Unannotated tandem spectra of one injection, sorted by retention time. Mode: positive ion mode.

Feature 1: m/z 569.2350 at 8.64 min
569.231 = 100.0
567.633 = 8.2
567.347 = 12.3
567.313 = 7.4
532.428 = 6.0
532.370 = 7.2
518.449 = 6.8
503.856 = 5.7
501.059 = 7.1
446.706 = 7.1
375.302 = 5.6
362.925 = 10.5
330.180 = 6.0
307.147 = 5.5
304.154 = 5.5
281.997 = 7.2
279.160 = 5.5
251.177 = 6.4
251.126 = 5.7
244.105 = 13.6
235.132 = 6.1
226.949 = 31.0
181.083 = 6.8
168.088 = 5.5
163.069 = 5.3
160.121 = 7.0
158.962 = 5.6
115.070 = 5.5

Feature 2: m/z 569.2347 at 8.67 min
569.228 = 100.0
566.327 = 3.1
558.211 = 4.2
545.476 = 2.6
533.319 = 2.6
526.035 = 3.3
502.231 = 2.6
480.905 = 3.1
459.172 = 2.6
436.971 = 2.9
430.908 = 7.1
426.652 = 3.4
418.132 = 2.7
379.035 = 3.2
362.923 = 3.4
357.206 = 2.9
355.137 = 2.6
334.902 = 2.5
319.185 = 3.5
294.942 = 4.2
283.268 = 3.1
282.304 = 2.5
252.162 = 3.0
249.152 = 3.4
226.950 = 4.9
219.106 = 3.4
208.140 = 3.1
155.186 = 3.2

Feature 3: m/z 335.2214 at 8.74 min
335.219 = 100.0
333.242 = 16.0
333.188 = 2.6
333.150 = 3.8
333.109 = 2.9
321.322 = 3.1
275.127 = 3.0
259.278 = 3.3
234.892 = 3.8
224.090 = 3.4
223.090 = 4.0
206.885 = 3.2
202.890 = 3.4
172.982 = 3.9
167.076 = 3.1
142.121 = 3.4
128.954 = 3.6
128.068 = 3.0
111.116 = 3.1

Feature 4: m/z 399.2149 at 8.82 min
399.212 = 100.0
397.312 = 1.1
397.239 = 1.2
394.184 = 1.0
361.130 = 1.2
331.190 = 1.0
300.151 = 2.0
291.161 = 1.1
288.775 = 1.0
287.309 = 1.2
266.182 = 1.5
257.184 = 1.4
253.105 = 1.1
243.956 = 1.2
232.158 = 1.1
230.052 = 1.4
218.136 = 1.1
195.094 = 1.5
156.141 = 3.0
153.053 = 1.2
131.080 = 1.6
122.102 = 1.2
114.073 = 1.4

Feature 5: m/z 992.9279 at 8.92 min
992.920 = 100.0
990.928 = 7.9
989.942 = 11.7
989.422 = 8.9
984.429 = 9.9
974.320 = 8.1
956.430 = 9.1
951.346 = 11.3
939.059 = 8.9
914.243 = 8.3
898.388 = 10.1
897.393 = 9.1
893.361 = 7.9
845.090 = 8.1
826.688 = 8.3
741.076 = 10.5
647.441 = 7.7
557.237 = 11.9
481.199 = 7.7
466.219 = 8.1
449.344 = 8.9
447.910 = 7.9
407.159 = 8.7
399.198 = 7.7
293.124 = 8.1
227.953 = 8.5
226.950 = 11.1
115.074 = 7.9

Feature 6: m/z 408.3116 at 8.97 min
406.291 = 9.7
404.273 = 3.4
398.225 = 3.6
392.353 = 3.5
362.301 = 13.6
267.173 = 4.8
266.172 = 27.4
264.197 = 3.2
251.180 = 9.9
250.178 = 100.0
248.163 = 10.9
237.166 = 3.2
236.163 = 17.6
235.155 = 5.4
234.152 = 3.6
222.177 = 15.6
221.176 = 53.3
220.169 = 8.3
207.151 = 4.6
206.151 = 9.6
178.125 = 9.2
165.107 = 4.8
164.105 = 5.0
150.091 = 4.6
137.078 = 6.5
136.072 = 5.0
122.057 = 3.5
114.090 = 3.4

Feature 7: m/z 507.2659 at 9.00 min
507.262 = 100.0
505.411 = 12.3
505.353 = 4.1
505.260 = 5.5
504.803 = 4.3
504.524 = 4.0
504.335 = 4.6
469.243 = 3.9
436.312 = 7.9
435.307 = 28.5
409.230 = 4.7
401.277 = 3.7
395.216 = 3.9
386.101 = 4.1
378.195 = 5.5
369.062 = 4.1
344.140 = 4.1
343.099 = 3.7
288.934 = 4.0
257.270 = 4.7
251.173 = 4.4
239.118 = 6.2
234.117 = 4.3
220.943 = 3.7
213.164 = 4.4
187.077 = 4.5
185.079 = 4.2
95.082 = 4.3

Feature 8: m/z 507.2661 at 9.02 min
507.262 = 100.0
505.394 = 1.3
504.393 = 0.9
504.339 = 0.9
503.240 = 1.2
491.341 = 0.9
475.366 = 0.9
474.314 = 2.0
473.288 = 1.5
472.295 = 1.6
471.283 = 2.1
464.253 = 1.0
437.309 = 1.8
437.178 = 0.9
436.309 = 4.6
435.308 = 20.6
397.058 = 1.2
391.293 = 1.0
390.301 = 1.0
320.295 = 0.9
310.690 = 1.2
299.944 = 0.9
256.260 = 0.9
243.940 = 0.9
226.949 = 1.6
197.085 = 1.0
194.075 = 1.2
143.995 = 0.9

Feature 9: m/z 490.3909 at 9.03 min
488.335 = 27.6
488.283 = 29.1
487.339 = 23.6
487.299 = 27.6
473.328 = 31.5
462.261 = 29.9
451.320 = 30.7
435.458 = 33.9
429.127 = 31.5
383.314 = 30.7
383.212 = 49.6
382.219 = 38.6
381.214 = 100.0
378.312 = 30.7
356.910 = 52.0
337.175 = 34.6
335.252 = 37.0
333.200 = 29.9
319.245 = 29.9
311.178 = 32.3
288.925 = 51.2
265.245 = 37.0
240.283 = 48.8
216.929 = 29.1
158.960 = 29.1
90.970 = 40.2

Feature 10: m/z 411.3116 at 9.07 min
411.308 = 100.0
409.266 = 4.1
409.207 = 3.5
409.113 = 4.2
376.359 = 4.2
373.215 = 4.3
363.129 = 4.4
336.244 = 6.5
303.814 = 5.2
302.210 = 3.3
301.213 = 15.3
299.162 = 4.5
284.731 = 5.3
278.206 = 5.3
267.258 = 4.4
259.936 = 4.5
250.192 = 4.2
249.209 = 4.4
226.210 = 5.0
192.139 = 4.3
187.113 = 4.9
181.115 = 6.0
164.107 = 4.3

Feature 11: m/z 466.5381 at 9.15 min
466.534 = 100.0
464.409 = 2.3
464.310 = 1.7
464.281 = 2.4
463.798 = 1.6
463.357 = 1.5
463.317 = 2.4
441.154 = 1.5
434.171 = 1.6
430.796 = 3.1
430.288 = 2.5
422.984 = 1.4
422.747 = 1.4
400.834 = 1.4
368.118 = 1.6
355.178 = 1.4
304.199 = 1.6
270.311 = 1.4
268.835 = 1.5
243.980 = 1.4
242.279 = 1.5
226.948 = 1.8
200.998 = 1.4
191.139 = 1.6
172.117 = 1.5
156.142 = 1.4
122.067 = 1.6
109.030 = 1.5

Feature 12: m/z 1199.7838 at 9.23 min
1199.782 = 100.0
1169.604 = 11.0
1075.016 = 7.7
1014.828 = 8.5
855.641 = 7.9
793.437 = 7.3
702.146 = 8.5
676.334 = 7.7
635.219 = 6.2
620.283 = 7.3
488.170 = 9.8
486.193 = 7.3
401.939 = 7.7
388.840 = 7.5
350.062 = 8.1
301.173 = 9.1
163.092 = 7.5
158.963 = 8.3

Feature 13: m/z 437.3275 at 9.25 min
437.324 = 100.0
435.315 = 12.8
371.030 = 8.3
328.226 = 7.6
301.172 = 8.5
259.249 = 6.6
229.123 = 6.8
184.890 = 13.2
152.043 = 7.2

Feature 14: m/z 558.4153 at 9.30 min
558.411 = 46.6
556.326 = 12.2
553.565 = 11.0
535.522 = 9.9
522.776 = 10.4
522.316 = 9.2
500.488 = 10.1
465.136 = 9.2
461.233 = 9.9
460.338 = 14.6
458.321 = 36.3
428.804 = 9.2
422.882 = 9.5
393.314 = 9.7
375.267 = 17.6
374.266 = 100.0
351.231 = 9.9
333.242 = 11.7
308.018 = 10.4
279.152 = 9.9
249.108 = 10.1
228.960 = 10.6
228.145 = 11.0
226.954 = 18.7
218.929 = 11.0
207.139 = 9.9
191.918 = 11.9
115.078 = 11.3

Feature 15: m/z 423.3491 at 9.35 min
423.344 = 100.0
421.336 = 7.7
421.296 = 7.7
421.231 = 14.5
404.753 = 7.7
371.164 = 8.3
351.325 = 7.9
325.161 = 8.5
313.203 = 8.9
288.923 = 5.3
273.229 = 7.7
249.187 = 8.3
221.108 = 9.4
220.943 = 7.4
184.976 = 9.4
149.095 = 8.7
149.044 = 10.4

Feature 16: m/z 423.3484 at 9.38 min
423.344 = 100.0
226.953 = 10.7
223.096 = 6.5
220.936 = 7.4
109.997 = 6.1

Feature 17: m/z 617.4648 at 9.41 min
617.460 = 100.0
615.447 = 12.3
615.385 = 7.2
614.441 = 23.8
611.875 = 6.2
610.173 = 6.2
557.446 = 6.6
522.604 = 6.1
457.826 = 6.6
422.879 = 6.4
362.178 = 7.1
321.122 = 6.6
263.117 = 6.1
251.126 = 7.1
248.230 = 6.7
226.950 = 5.7
206.035 = 6.4
163.041 = 6.2

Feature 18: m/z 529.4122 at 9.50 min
529.408 = 100.0
526.817 = 2.7
526.616 = 4.4
526.445 = 2.7
526.321 = 2.9
521.545 = 3.0
506.469 = 3.5
496.153 = 2.9
493.267 = 3.1
472.325 = 3.5
463.109 = 2.9
450.374 = 2.7
449.382 = 3.0
438.325 = 3.1
399.318 = 2.7
381.295 = 2.8
362.917 = 2.8
341.237 = 3.1
336.299 = 2.7
321.861 = 2.9
314.244 = 3.4
297.169 = 3.4
294.175 = 3.1
293.203 = 3.1
254.294 = 3.3
159.968 = 2.8
158.962 = 4.9
144.076 = 3.1

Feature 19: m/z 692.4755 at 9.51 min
692.472 = 100.0
690.393 = 4.7
689.529 = 7.5
689.447 = 8.6
660.164 = 4.8
645.817 = 4.7
554.916 = 4.7
527.772 = 4.5
473.342 = 5.2
430.923 = 5.8
424.903 = 4.5
423.202 = 4.5
403.241 = 8.0
395.244 = 4.5
385.225 = 4.7
382.295 = 5.1
355.178 = 4.7
343.199 = 4.7
338.174 = 5.1
332.303 = 5.2
268.147 = 4.5
265.144 = 5.4
251.177 = 5.2
220.931 = 7.8
204.029 = 5.8
193.081 = 4.5
158.959 = 4.8
149.061 = 5.3

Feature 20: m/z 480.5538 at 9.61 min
480.549 = 100.0
478.328 = 5.3
445.051 = 5.2
433.318 = 5.3
421.264 = 5.3
381.310 = 4.9
364.967 = 4.6
346.796 = 4.4
277.191 = 5.7
271.954 = 4.6
263.126 = 4.7
214.261 = 6.1
211.193 = 5.2
200.998 = 4.8
189.168 = 4.4

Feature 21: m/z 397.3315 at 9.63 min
397.328 = 100.0
395.343 = 7.9
388.021 = 8.6
387.045 = 8.3
367.218 = 8.5
355.194 = 6.7
337.216 = 6.3
331.172 = 7.0
317.038 = 11.6
314.851 = 6.5
201.027 = 6.9
189.155 = 6.9
174.991 = 6.7

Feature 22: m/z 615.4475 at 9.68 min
615.443 = 100.0
613.423 = 8.6
584.404 = 5.9
548.390 = 6.8
547.342 = 8.3
488.240 = 6.1
486.246 = 6.2
456.328 = 5.9
408.273 = 6.1
405.226 = 8.8
389.237 = 10.0
374.308 = 7.5
373.227 = 8.9
371.188 = 5.9
352.901 = 6.1
338.042 = 6.7
336.120 = 6.1
332.847 = 5.9
304.175 = 6.4
295.193 = 6.7
291.127 = 6.1
280.142 = 6.5
278.150 = 7.2
261.183 = 11.1
226.946 = 12.3
204.926 = 7.0
158.960 = 6.2
154.087 = 7.8

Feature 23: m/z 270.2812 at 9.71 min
270.279 = 100.0
229.030 = 7.1

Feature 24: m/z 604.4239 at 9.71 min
604.418 = 100.0
602.489 = 7.2
602.394 = 7.6
601.478 = 5.8
600.849 = 5.8
532.750 = 5.1
512.231 = 5.0
493.298 = 6.6
444.333 = 5.2
429.379 = 6.5
422.323 = 6.1
420.819 = 5.0
419.407 = 5.4
365.215 = 5.4
351.210 = 5.1
349.208 = 5.2
320.185 = 5.2
314.078 = 6.2
302.138 = 6.3
290.157 = 4.8
287.104 = 5.8
264.921 = 5.1
237.143 = 6.6
224.126 = 5.0
222.122 = 6.5
219.180 = 5.4
191.183 = 5.4
153.051 = 5.6

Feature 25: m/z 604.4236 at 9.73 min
604.417 = 100.0
601.952 = 4.1
601.512 = 4.8
601.461 = 8.9
566.889 = 5.0
530.382 = 4.5
524.349 = 6.2
498.902 = 4.0
468.823 = 4.4
430.911 = 6.3
421.395 = 5.5
421.315 = 7.0
420.729 = 4.7
420.307 = 4.1
407.140 = 4.6
403.246 = 7.4
402.307 = 4.1
362.923 = 7.2
356.900 = 4.2
317.193 = 4.0
300.110 = 4.6
260.199 = 4.4
236.007 = 4.1
226.952 = 13.4
220.124 = 4.2
183.065 = 4.5
127.953 = 5.8
123.035 = 5.8

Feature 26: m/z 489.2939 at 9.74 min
489.291 = 100.0
487.511 = 4.8
487.351 = 8.9
487.300 = 4.5
486.504 = 5.5
486.325 = 5.4
483.949 = 4.7
435.733 = 4.3
412.288 = 4.7
402.315 = 4.5
395.177 = 5.3
376.267 = 4.8
337.201 = 5.0
333.298 = 4.7
311.315 = 5.0
310.319 = 4.0
308.890 = 5.1
293.142 = 4.5
292.117 = 4.8
288.918 = 3.8
270.315 = 3.8
261.260 = 4.5
238.927 = 4.8
226.955 = 3.8
219.172 = 7.4
214.993 = 6.2
198.094 = 4.2
153.058 = 4.3

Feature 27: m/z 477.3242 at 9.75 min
475.324 = 40.2
475.097 = 100.0
474.114 = 84.1
455.457 = 78.0
453.378 = 57.3
409.126 = 51.2
398.166 = 52.4
390.789 = 53.7
377.298 = 53.7
351.251 = 56.1
306.903 = 53.7
298.929 = 42.7
242.909 = 47.6
242.280 = 46.3
236.127 = 43.9
226.954 = 59.8
172.117 = 42.7
158.150 = 50.0
130.076 = 51.2
129.144 = 48.8

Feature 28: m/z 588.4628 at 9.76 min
588.456 = 16.5
586.865 = 6.4
586.470 = 4.8
585.447 = 6.4
573.376 = 6.0
553.351 = 8.8
547.235 = 6.3
489.372 = 4.8
488.369 = 4.6
473.294 = 6.1
451.253 = 6.9
406.311 = 5.8
405.324 = 15.9
404.313 = 100.0
402.298 = 5.0
377.296 = 4.6
376.325 = 4.3
339.229 = 7.3
320.855 = 6.0
314.840 = 6.6
305.193 = 9.3
301.170 = 7.6
299.128 = 7.3
235.131 = 5.8
215.136 = 8.4
207.136 = 4.6
179.178 = 6.3

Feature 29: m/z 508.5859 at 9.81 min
508.583 = 100.0
506.565 = 2.6
506.440 = 1.5
505.346 = 1.6
492.538 = 2.1
474.824 = 1.6
472.100 = 1.6
471.100 = 1.5
460.790 = 1.5
452.424 = 1.8
446.791 = 1.6
439.138 = 1.7
433.231 = 1.7
362.909 = 1.6
335.088 = 1.5
319.053 = 1.9
306.892 = 3.0
303.145 = 1.5
293.209 = 1.6
284.294 = 2.2
257.305 = 1.9
257.273 = 1.7
256.300 = 2.2
253.029 = 1.7
251.123 = 1.9
246.840 = 1.7
242.283 = 1.7
108.045 = 1.6

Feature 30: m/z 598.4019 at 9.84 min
598.401 = 100.0
596.425 = 25.4
595.922 = 11.1
595.576 = 12.4
558.307 = 10.8
512.381 = 17.7
466.318 = 12.1
452.323 = 12.4
430.914 = 11.5
408.257 = 13.6
406.144 = 13.0
381.295 = 11.1
381.264 = 11.5
380.277 = 11.1
371.165 = 11.8
370.192 = 12.7
362.921 = 12.7
358.103 = 14.2
343.191 = 13.9
327.189 = 10.8
277.172 = 13.3
266.176 = 12.7
226.957 = 13.6

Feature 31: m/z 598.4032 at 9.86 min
598.397 = 100.0
596.893 = 5.7
596.601 = 3.9
596.484 = 5.2
596.425 = 7.8
595.930 = 5.9
595.383 = 3.4
587.906 = 5.2
584.047 = 5.1
549.397 = 3.5
521.867 = 3.5
443.368 = 3.8
430.911 = 4.7
403.285 = 4.0
378.892 = 3.6
358.271 = 3.8
320.177 = 3.4
314.240 = 4.2
296.192 = 3.5
287.113 = 3.7
264.111 = 3.5
256.960 = 6.0
252.870 = 3.7
249.080 = 3.5
247.080 = 3.2
215.109 = 3.2
158.966 = 6.5
135.080 = 3.8

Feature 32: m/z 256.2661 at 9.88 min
256.263 = 100.0
253.916 = 3.1
240.269 = 2.4
239.265 = 2.7
238.254 = 5.5
238.201 = 3.4
233.896 = 3.7
216.902 = 3.4
214.095 = 3.4
210.129 = 3.6
198.200 = 2.9
189.012 = 2.7
187.167 = 2.9
173.097 = 3.0
156.897 = 3.0
111.116 = 3.1
105.068 = 3.2

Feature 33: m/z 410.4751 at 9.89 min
405.269 = 47.2
389.264 = 66.6
375.213 = 70.8
282.308 = 50.0
242.281 = 81.9
235.130 = 59.7
214.247 = 100.0

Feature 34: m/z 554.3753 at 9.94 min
554.370 = 100.0
552.411 = 13.4
551.895 = 7.7
544.390 = 6.7
543.880 = 9.5
543.375 = 7.4
520.826 = 7.2
512.357 = 6.9
437.062 = 7.2
422.039 = 6.7
417.241 = 6.9
378.222 = 6.7
365.279 = 6.9
358.269 = 7.0
341.225 = 7.2
274.147 = 9.0
265.179 = 8.1
255.233 = 7.7
226.947 = 7.4
216.914 = 6.7
188.105 = 11.3
177.111 = 7.2
168.075 = 8.1
137.056 = 7.4
135.062 = 7.6
128.950 = 7.4
122.063 = 7.9
100.087 = 9.2

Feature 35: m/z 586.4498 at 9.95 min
586.448 = 22.9
584.380 = 9.9
583.601 = 5.7
562.357 = 5.6
554.870 = 11.3
554.367 = 13.6
487.377 = 8.8
486.352 = 10.7
475.161 = 6.2
430.354 = 7.1
405.253 = 6.5
404.317 = 7.9
403.300 = 14.7
402.297 = 100.0
378.907 = 5.7
374.299 = 15.0
358.309 = 5.6
357.298 = 9.3
356.301 = 13.1
340.351 = 18.2
322.350 = 5.7
313.926 = 5.9
305.182 = 6.3
251.126 = 6.0
209.051 = 6.5
185.092 = 6.8
159.992 = 7.3
123.028 = 7.3

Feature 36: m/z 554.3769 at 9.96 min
552.877 = 62.3
552.830 = 59.0
552.441 = 72.1
552.346 = 65.6
551.415 = 50.8
543.872 = 75.4
543.378 = 72.1
525.405 = 60.6
508.544 = 57.4
490.819 = 59.0
421.217 = 72.1
418.241 = 77.1
417.240 = 62.3
398.204 = 59.0
397.204 = 70.5
395.730 = 68.8
391.331 = 100.0
390.333 = 59.0
371.014 = 60.6
367.198 = 57.4
365.263 = 62.3
355.245 = 60.6
341.234 = 59.0
326.353 = 72.1
252.974 = 59.0
209.117 = 62.3
171.113 = 67.2
165.871 = 67.2

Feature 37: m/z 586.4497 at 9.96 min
586.444 = 48.1
584.880 = 7.9
584.371 = 6.4
554.872 = 9.9
554.370 = 21.9
551.876 = 5.9
540.878 = 5.0
489.396 = 5.4
486.351 = 10.3
473.353 = 5.3
449.912 = 5.2
404.308 = 29.7
404.248 = 5.5
403.299 = 50.9
403.232 = 8.1
402.297 = 100.0
400.280 = 5.0
375.307 = 7.2
374.299 = 13.9
356.290 = 19.7
340.362 = 8.1
317.033 = 4.9
311.919 = 4.9
278.172 = 5.5
203.236 = 5.4
165.049 = 5.2
158.968 = 5.8
133.984 = 7.2

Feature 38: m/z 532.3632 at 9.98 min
532.357 = 100.0
530.529 = 15.9
530.371 = 6.2
529.884 = 5.0
529.388 = 5.5
527.506 = 4.4
525.277 = 3.6
522.121 = 3.9
477.359 = 4.5
464.896 = 3.8
419.227 = 3.6
412.732 = 4.5
395.233 = 3.8
381.204 = 3.9
364.936 = 4.9
315.797 = 4.2
304.199 = 4.1
237.136 = 3.8
232.125 = 3.8
226.954 = 8.3
221.135 = 3.8
219.203 = 4.8
197.081 = 4.0
158.964 = 3.6
123.941 = 3.7
123.083 = 3.7
117.090 = 3.7
89.986 = 3.8

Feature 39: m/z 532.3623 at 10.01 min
532.359 = 100.0
530.526 = 4.0
530.374 = 4.9
529.875 = 4.5
529.822 = 2.3
529.378 = 4.2
521.354 = 3.4
517.616 = 2.5
517.389 = 2.7
507.800 = 2.2
497.324 = 2.2
481.262 = 2.5
465.216 = 8.0
463.404 = 2.2
395.230 = 2.3
359.218 = 2.4
337.318 = 4.3
336.930 = 2.1
336.758 = 2.3
299.211 = 2.7
271.141 = 2.3
268.294 = 2.3
268.180 = 2.1
226.954 = 6.9
210.115 = 2.3
166.092 = 2.5
158.963 = 4.1
149.093 = 2.3

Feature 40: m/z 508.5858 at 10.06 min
508.582 = 100.0
506.570 = 2.0
500.361 = 2.2
499.840 = 2.2
499.349 = 2.5
471.113 = 3.3
453.781 = 2.7
451.807 = 2.1
449.800 = 2.2
439.338 = 2.8
438.392 = 2.0
410.473 = 2.2
397.249 = 1.9
380.285 = 2.1
373.704 = 3.0
373.169 = 2.0
363.771 = 2.1
363.353 = 1.9
362.375 = 2.6
357.696 = 2.2
318.894 = 2.5
306.892 = 2.2
284.352 = 2.3
256.296 = 2.1
240.095 = 2.0
217.000 = 2.2
210.114 = 2.7
135.115 = 2.1

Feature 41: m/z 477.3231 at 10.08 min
475.409 = 25.3
475.306 = 31.5
475.240 = 19.7
475.210 = 22.5
474.385 = 32.6
435.330 = 25.8
425.790 = 20.2
417.359 = 22.5
399.823 = 19.7
366.204 = 24.7
360.325 = 20.2
341.222 = 21.3
254.067 = 24.2
247.218 = 27.0
228.290 = 22.5
184.895 = 44.4
170.960 = 23.6
139.070 = 24.2
138.058 = 24.2
137.056 = 100.0

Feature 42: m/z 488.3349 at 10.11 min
488.332 = 100.0
486.498 = 5.9
482.666 = 7.2
477.829 = 7.1
477.351 = 5.9
361.345 = 7.1
360.320 = 6.1
358.811 = 7.1
355.144 = 5.9
310.887 = 8.1
278.176 = 6.1
274.151 = 6.4

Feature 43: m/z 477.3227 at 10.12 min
477.320 = 100.0
475.364 = 27.5
475.323 = 58.7
475.101 = 18.1
445.365 = 26.9
418.266 = 21.9
361.322 = 24.4
360.316 = 23.8
242.275 = 24.4
228.265 = 22.5
209.124 = 33.1
137.053 = 27.5
135.053 = 33.7

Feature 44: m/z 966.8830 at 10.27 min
933.966 = 2.3
883.701 = 2.4
851.773 = 2.2
782.391 = 3.2
677.380 = 2.4
522.590 = 3.9
498.902 = 2.7
496.568 = 2.5
496.298 = 13.1
495.569 = 40.7
495.399 = 2.4
495.300 = 30.5
494.668 = 3.8
494.565 = 100.0
494.265 = 2.7
493.551 = 2.6
493.390 = 2.4
492.548 = 2.2
453.335 = 2.2
430.909 = 3.4
424.906 = 2.4
352.901 = 2.2
352.804 = 2.4
314.250 = 2.8
226.953 = 6.7
158.972 = 2.6
135.002 = 2.4
115.053 = 2.4

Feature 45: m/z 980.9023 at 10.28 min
924.719 = 4.9
909.641 = 6.3
893.758 = 5.0
868.766 = 4.9
862.793 = 5.3
854.878 = 6.2
752.688 = 6.7
515.399 = 4.7
513.281 = 4.6
512.278 = 7.7
511.272 = 25.5
510.584 = 7.9
509.748 = 5.0
509.663 = 5.1
509.582 = 24.5
508.580 = 100.0
446.887 = 5.2
419.317 = 4.7
413.259 = 6.3
385.292 = 5.8
372.169 = 5.1
362.924 = 7.4
334.195 = 5.3
298.911 = 8.3
295.196 = 5.0
289.103 = 5.5
260.090 = 5.4
226.950 = 9.8

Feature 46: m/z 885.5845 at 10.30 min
885.576 = 5.5
734.803 = 4.3
497.311 = 7.8
496.572 = 4.3
496.299 = 26.0
496.168 = 5.0
495.569 = 56.7
495.386 = 4.3
495.300 = 93.4
495.199 = 4.0
494.566 = 100.0
492.559 = 4.5
490.366 = 4.5
444.861 = 5.2
430.922 = 7.5
415.276 = 4.2
414.270 = 11.7
413.265 = 26.7
412.477 = 5.8
411.458 = 5.2
410.467 = 8.9
388.867 = 7.3
377.653 = 4.3
351.399 = 4.6
243.946 = 4.1
226.949 = 4.4
185.041 = 5.1
158.964 = 6.3

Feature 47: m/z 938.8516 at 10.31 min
938.839 = 8.3
934.635 = 7.9
892.206 = 7.9
770.854 = 11.4
702.870 = 6.6
698.206 = 6.8
687.158 = 7.4
634.891 = 11.8
625.374 = 7.5
608.870 = 9.0
508.574 = 6.6
498.945 = 7.0
498.883 = 6.6
491.405 = 7.2
475.361 = 7.2
469.532 = 7.0
468.543 = 9.7
467.533 = 32.7
466.535 = 100.0
461.341 = 6.6
437.870 = 8.3
413.278 = 7.9
381.220 = 7.2
362.920 = 9.0
336.919 = 6.6
324.982 = 6.6
280.101 = 7.4
226.952 = 8.5

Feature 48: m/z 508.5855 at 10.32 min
508.582 = 100.0
506.567 = 2.8
471.110 = 1.9
466.954 = 1.7
449.343 = 1.8
447.337 = 1.7
443.888 = 1.7
440.206 = 2.3
425.165 = 2.0
416.213 = 1.8
401.368 = 2.3
381.143 = 2.0
346.132 = 1.7
336.798 = 1.7
329.804 = 1.9
306.888 = 2.1
282.328 = 2.7
270.316 = 1.7
266.088 = 1.8
256.295 = 3.2
252.880 = 2.0
238.063 = 1.9
237.026 = 2.2
226.949 = 4.2
224.137 = 1.7
172.112 = 1.8
165.085 = 2.9
158.960 = 1.8

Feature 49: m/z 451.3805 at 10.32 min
451.376 = 100.0
449.352 = 6.0
448.858 = 6.8
448.378 = 7.5
414.269 = 7.8
413.261 = 10.2
395.093 = 7.0
386.183 = 6.0
306.181 = 7.8
267.128 = 6.2
265.218 = 7.2
254.277 = 6.0
252.873 = 7.2
250.883 = 6.8
190.021 = 6.5
186.088 = 7.0
95.092 = 8.5

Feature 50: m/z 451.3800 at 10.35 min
451.376 = 100.0
449.360 = 5.2
448.158 = 4.6
447.830 = 3.7
413.275 = 3.4
413.260 = 6.4
382.305 = 6.0
374.307 = 5.1
372.457 = 5.9
338.334 = 5.5
280.891 = 4.5
259.252 = 5.2

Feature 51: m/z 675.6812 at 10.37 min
618.407 = 4.1
466.529 = 4.5
442.883 = 4.4
362.914 = 6.0
342.238 = 4.4
339.343 = 32.8
338.342 = 100.0
321.317 = 15.4
316.096 = 4.9
303.308 = 7.3
269.270 = 4.3
255.215 = 5.0
253.162 = 4.2
247.245 = 4.3
233.221 = 5.3
224.204 = 4.5
205.205 = 4.7
184.168 = 8.9
177.093 = 4.2
173.098 = 5.2
169.081 = 4.0
163.151 = 5.3
158.962 = 6.1
149.133 = 4.4
143.132 = 4.5
139.118 = 4.4
137.138 = 4.3
135.113 = 7.3

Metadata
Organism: Cyanobacteria
MS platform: maXis
Preparation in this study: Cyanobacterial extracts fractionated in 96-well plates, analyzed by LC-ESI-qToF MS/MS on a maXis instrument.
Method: LC-ESI-qToF MS/MS, maXis
Data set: Cyanobacteria
Repository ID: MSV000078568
